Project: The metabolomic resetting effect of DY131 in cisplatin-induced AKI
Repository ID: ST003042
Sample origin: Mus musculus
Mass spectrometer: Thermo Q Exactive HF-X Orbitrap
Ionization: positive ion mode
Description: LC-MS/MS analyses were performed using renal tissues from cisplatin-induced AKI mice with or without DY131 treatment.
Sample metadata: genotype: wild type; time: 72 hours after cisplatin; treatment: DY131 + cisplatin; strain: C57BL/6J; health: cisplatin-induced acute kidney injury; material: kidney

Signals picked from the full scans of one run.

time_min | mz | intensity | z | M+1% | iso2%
0.96 | 81.0 | 3.1e5 | - | - | -
0.96 | 89.1 | 3.1e5 | - | - | -
0.97 | 246.1 | 3.3e5 | - | - | -
1.00 | 97.0 | 3.2e5 | - | - | -
1.02 | 282.3 | 3.6e5 | - | - | -
1.02 | 167.1 | 1.8e5 | - | - | -
1.03 | 603.5 | 3.3e5 | - | - | -
1.03 | 169.2 | 3.1e5 | - | - | -
1.09 | 140.1 | 2.4e5 | - | - | -
1.09 | 173.1 | 7.7e4 | - | - | -
1.15 | 86.1 | 3.3e5 | - | - | -
1.17 | 81.0 | 1.8e5 | - | - | -
1.17 | 245.1 | 1.4e5 | - | - | -
1.20 | 864.6 | 1.7e5 | - | - | -
1.20 | 88.1 | 1.5e5 | - | - | -
1.20 | 520.3 | 1.0e5 | - | - | -
1.21 | 85.1 | 1.4e5 | - | - | -
1.21 | 138.1 | 1.1e5 | - | - | -
1.21 | 698.6 | 7.3e4 | - | - | -
1.23 | 564.4 | 1.0e5 | - | - | -
1.23 | 148.0 | 8.8e4 | - | - | -
1.24 | 82.0 | 1.4e5 | - | - | -
1.26 | 140.1 | 1.9e5 | - | - | -
1.26 | 838.6 | 1.8e5 | - | - | -
1.26 | 232.1 | 8.0e4 | - | - | -
1.30 | 388.3 | 2.0e5 | - | - | -
1.30 | 142.1 | 8.7e4 | - | - | -
1.30 | 191.1 | 7.2e4 | - | - | -
1.32 | 176.1 | 1.4e5 | - | - | -
1.35 | 175.1 | 1.5e5 | - | - | -
1.35 | 857.6 | 1.4e5 | - | - | -
1.35 | 94.1 | 1.0e5 | - | - | -
1.38 | 390.3 | 3.5e5 | 1 | 25 | -
1.38 | 838.6 | 1.8e5 | - | - | -
1.38 | 304.3 | 1.3e5 | - | - | -
1.38 | 84.1 | 1.0e5 | - | - | -
1.38 | 652.4 | 8.5e4 | - | - | -
1.38 | 82.0 | 8.3e4 | - | - | -
1.39 | 83.1 | 3.8e5 | - | - | -
1.41 | 432.3 | 2.1e5 | - | - | -
1.41 | 880.6 | 8.5e4 | - | - | -
1.42 | 706.5 | 9.7e4 | - | - | -
1.42 | 100.1 | 8.6e4 | - | - | -
1.42 | 720.6 | 8.3e4 | - | - | -
1.44 | 177.1 | 3.9e5 | - | - | -
1.44 | 773.5 | 2.4e5 | - | - | -
1.44 | 140.1 | 2.4e5 | - | - | -
1.44 | 98.1 | 7.4e4 | - | - | -
1.46 | 74.1 | 2.6e5 | - | - | -
1.46 | 206.1 | 2.0e5 | - | - | -
1.46 | 82.1 | 1.3e5 | - | - | -
1.46 | 132.1 | 7.3e4 | - | - | -
1.47 | 150.1 | 1.4e5 | - | - | -
1.49 | 608.4 | 7.2e4 | - | - | -
1.50 | 476.3 | 3.3e5 | - | - | -
1.50 | 168.1 | 1.9e5 | - | - | -
1.52 | 385.3 | 3.5e5 | - | - | -
1.52 | 144.1 | 3.1e5 | - | - | -
1.52 | 224.1 | 1.1e5 | - | - | -
1.52 | 696.4 | 7.2e4 | - | - | -
1.53 | 199.2 | 9.0e4 | - | - | -
1.55 | 751.5 | 3.1e5 | - | - | -
1.55 | 623.5 | 7.7e4 | - | - | -
1.55 | 181.0 | 6.2e4 | - | - | -
1.56 | 83.1 | 3.6e5 | - | - | -
1.56 | 626.5 | 6.7e4 | - | - | -
1.58 | 183.1 | 1.2e5 | - | - | -
1.58 | 879.6 | 7.8e4 | - | - | -
1.59 | 140.1 | 3.4e5 | - | - | -
1.59 | 771.6 | 1.8e5 | - | - | -
1.61 | 81.0 | 2.0e5 | - | - | -
1.61 | 148.1 | 1.6e5 | - | - | -
1.61 | 143.1 | 1.1e5 | - | - | -
1.62 | 520.3 | 2.6e5 | 1 | 25 | -
1.62 | 151.1 | 9.2e4 | - | - | -
1.62 | 80.0 | 5.3e4 | - | - | -
1.64 | 91.6 | 3.8e4 | - | - | -
1.65 | 99.1 | 3.9e5 | - | - | -
1.67 | 98.1 | 7.2e4 | - | - | -
1.68 | 74.1 | 1.8e5 | - | - | -
1.70 | 856.6 | 1.2e5 | - | - | -
1.71 | 100.1 | 1.2e5 | - | - | -
1.71 | 386.3 | 9.4e4 | - | - | -
1.71 | 142.1 | 8.6e4 | - | - | -
1.71 | 648.4 | 8.1e4 | - | - | -
1.73 | 127.1 | 1.0e5 | - | - | -
1.73 | 173.1 | 5.4e4 | - | - | -
1.74 | 564.4 | 3.2e5 | 1 | 31 | -
1.74 | 296.1 | 1.1e5 | - | - | -
1.76 | 779.6 | 2.1e5 | - | - | -
1.77 | 74.1 | 2.4e5 | - | - | -
1.77 | 98.1 | 8.3e4 | - | - | -
1.79 | 256.3 | 2.9e5 | - | - | -
1.79 | 94.1 | 1.1e5 | - | - | -
1.82 | 557.3 | 1.0e5 | - | - | -
1.83 | 738.5 | 1.5e5 | - | - | -
1.83 | 609.4 | 9.6e4 | - | - | -
1.85 | 339.3 | 6.6e4 | - | - | -
1.86 | 371.2 | 1.3e5 | - | - | -
1.86 | 180.1 | 8.0e4 | - | - | -
1.89 | 583.5 | 6.8e4 | - | - | -
1.89 | 323.1 | 5.3e4 | - | - | -
1.91 | 752.6 | 3.2e5 | - | - | -
1.91 | 608.4 | 2.8e5 | - | - | -
1.91 | 726.5 | 2.6e5 | - | - | -
1.92 | 692.4 | 8.3e4 | - | - | -
1.92 | 401.3 | 7.6e4 | - | - | -
1.95 | 100.1 | 7.0e4 | - | - | -
1.97 | 337.3 | 6.7e4 | - | - | -
2.02 | 773.5 | 1.7e5 | - | - | -
2.02 | 226.2 | 1.3e5 | - | - | -
2.05 | 97.0 | 3.2e5 | - | - | -
2.05 | 113.1 | 2.2e5 | - | - | -
2.05 | 207.2 | 1.1e5 | - | - | -
2.06 | 813.6 | 3.1e5 | - | - | -
2.06 | 244.2 | 8.6e4 | - | - | -
2.06 | 309.1 | 6.6e4 | - | - | -
2.08 | 625.5 | 2.1e5 | - | - | -
2.08 | 753.6 | 1.5e5 | - | - | -
2.08 | 85.1 | 1.5e5 | - | - | -
2.08 | 160.1 | 5.9e4 | - | - | -
2.09 | 652.4 | 2.9e5 | 1 | 28 | -
2.11 | 166.0 | 1.8e5 | - | - | -
2.12 | 81.0 | 1.4e5 | - | - | -
2.12 | 623.5 | 1.1e5 | - | - | -
2.12 | 98.1 | 7.6e4 | - | - | -
2.14 | 241.0 | 1.1e5 | - | - | -
2.15 | 626.5 | 1.4e5 | - | - | -
2.15 | 399.2 | 1.0e5 | - | - | -
2.17 | 166.0 | 2.5e5 | - | - | -
2.17 | 696.4 | 1.2e5 | - | - | -
2.18 | 90.1 | 1.7e5 | - | - | -
2.20 | 771.6 | 2.9e5 | - | - | -
2.20 | 302.3 | 2.5e5 | - | - | -
2.20 | 757.6 | 2.1e5 | - | - | -
2.20 | 337.3 | 1.0e5 | - | - | -
2.21 | 232.1 | 1.6e5 | - | - | -
2.23 | 167.1 | 1.8e5 | - | - | -
2.23 | 94.1 | 1.1e5 | - | - | -
2.24 | 696.4 | 1.5e5 | - | - | -
2.24 | 702.5 | 1.3e5 | - | - | -
2.24 | 199.2 | 6.6e4 | - | - | -
2.26 | 89.1 | 1.1e5 | - | - | -
2.27 | 282.1 | 8.5e4 | - | - | -
2.30 | 804.5 | 3.5e5 | - | - | -
2.30 | 599.5 | 2.2e5 | - | - | -
2.30 | 628.5 | 1.1e5 | - | - | -
2.32 | 813.6 | 2.9e5 | 1 | 42 | -
2.32 | 772.6 | 2.0e5 | - | - | -
2.32 | 700.5 | 1.4e5 | - | - | -
2.33 | 140.1 | 2.8e5 | - | - | -
2.33 | 211.1 | 5.0e4 | - | - | -
2.35 | 703.5 | 7.8e4 | - | - | -
2.35 | 337.2 | 6.4e4 | - | - | -
2.36 | 83.1 | 3.5e5 | - | - | -
2.36 | 160.1 | 2.3e5 | - | - | -
2.36 | 100.1 | 1.4e5 | - | - | -
2.36 | 340.1 | 9.8e4 | - | - | -
2.36 | 600.5 | 9.7e4 | - | - | -
2.36 | 224.1 | 5.8e4 | - | - | -
2.38 | 86.1 | 1.7e5 | - | - | -
2.38 | 194.2 | 1.0e5 | - | - | -
2.38 | 728.6 | 9.4e4 | - | - | -
2.38 | 211.1 | 7.8e4 | - | - | -
2.38 | 82.1 | 4.1e4 | - | - | -
2.41 | 187.1 | 6.9e4 | - | - | -
2.42 | 89.1 | 1.1e5 | - | - | -
2.42 | 218.1 | 4.9e4 | - | - | -
2.44 | 730.5 | 2.3e5 | - | - | -
2.44 | 421.3 | 1.4e5 | - | - | -
2.44 | 719.6 | 1.3e5 | - | - | -
2.44 | 370.7 | 9.0e4 | - | - | -
2.45 | 379.2 | 2.5e5 | - | - | -
2.45 | 754.5 | 1.3e5 | - | - | -
2.47 | 141.1 | 6.3e4 | - | - | -
2.47 | 199.2 | 6.1e4 | - | - | -
2.48 | 692.6 | 1.1e5 | 1 | 56 | -
2.50 | 720.6 | 3.5e5 | 1 | 52 | -
2.50 | 718.6 | 3.1e5 | - | - | -
2.50 | 707.5 | 2.5e5 | - | - | -
2.50 | 171.1 | 2.1e5 | - | - | -
2.50 | 212.1 | 1.5e5 | - | - | -
2.50 | 821.6 | 1.0e5 | - | - | -
2.50 | 85.1 | 9.9e4 | - | - | -
2.50 | 127.1 | 9.0e4 | - | - | -
2.50 | 704.5 | 4.1e4 | - | - | -
2.51 | 716.5 | 3.6e5 | 1 | 44 | -
2.51 | 235.1 | 1.3e5 | - | - | -
2.51 | 258.1 | 1.0e5 | - | - | -
2.51 | 303.1 | 7.4e4 | - | - | -
2.51 | 143.1 | 6.2e4 | - | - | -
2.51 | 337.2 | 5.3e4 | - | - | -
2.51 | 601.5 | 5.1e4 | - | - | -
2.56 | 401.3 | 3.4e5 | - | - | -
2.56 | 162.1 | 2.5e5 | - | - | -
2.56 | 178.1 | 1.1e5 | - | - | -
2.56 | 260.1 | 9.5e4 | - | - | -
2.56 | 98.1 | 8.2e4 | - | - | -
2.56 | 180.1 | 7.2e4 | - | - | -
2.57 | 126.1 | 3.2e5 | - | - | -
